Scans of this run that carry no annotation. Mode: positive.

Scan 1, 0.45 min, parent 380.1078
strong (>30%): 200.0443 203.0522
medium (5-30%): 155.0285 161.0284 164.0333 170.0336 182.0345 191.0385 201.0493 209.0489
weak (<5%): 146.0224 152.0241 204.0553 219.0163

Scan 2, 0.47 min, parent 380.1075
strong (>30%): 200.0437 203.0522
medium (5-30%): 155.0287 164.0340 170.0345 191.0392 209.0481
weak (<5%): 146.0224 161.0287 177.0061 182.0333 201.0511 204.0574 290.0759

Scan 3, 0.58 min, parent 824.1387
strong (>30%): 186.0912 203.0523 203.1180
medium (5-30%): 174.0911 187.0946 204.1215 622.0259 644.0084
weak (<5%): 160.0756 175.0945

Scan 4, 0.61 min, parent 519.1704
strong (>30%): 339.1059
medium (5-30%): 177.0570 203.0543 337.1054 340.1073 341.1214
weak (<5%): 178.0643 224.0786 338.1022 368.1223

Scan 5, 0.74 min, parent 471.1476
strong (>30%): 471.1488
medium (5-30%): 317.0875

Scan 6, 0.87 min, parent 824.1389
strong (>30%): 203.1181
medium (5-30%): 186.0913 203.0521 204.1207 644.0104
weak (<5%): 187.0917

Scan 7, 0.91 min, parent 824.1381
strong (>30%): 203.1179
medium (5-30%): 186.0910 203.0525 204.1217 644.0153

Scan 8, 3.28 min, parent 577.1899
strong (>30%): 577.1904
medium (5-30%): 559.1779 560.1790 575.2694
weak (<5%): 137.0556 401.0928

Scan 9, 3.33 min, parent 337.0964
strong (>30%): 163.0390
medium (5-30%): 117.0339 135.0448 145.0278 164.0421 177.0543
weak (<5%): 146.0324

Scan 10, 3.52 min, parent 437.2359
strong (>30%): 437.2378
weak (<5%): 182.9942

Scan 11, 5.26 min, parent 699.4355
strong (>30%): 369.1957 387.2054
medium (5-30%): 367.1801 370.1960 385.1869 388.2068 699.4380
weak (<5%): 247.0841 287.1172 371.2016 386.1940 387.1471 389.2045 697.4033

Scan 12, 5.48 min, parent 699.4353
strong (>30%): 387.2056
medium (5-30%): 247.0846 369.1954 388.2095 405.2122 699.4434
weak (<5%): 370.2023 389.2114 391.2002

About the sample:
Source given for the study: food metagenome
Mass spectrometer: maXis
Food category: food_source_plant
Extract: ethanol-water (19:1)
Material: Date
Method: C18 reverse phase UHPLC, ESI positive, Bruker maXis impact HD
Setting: solid material, frozen
Data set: GFOP - Food - Beverage - Data set 1
MassIVE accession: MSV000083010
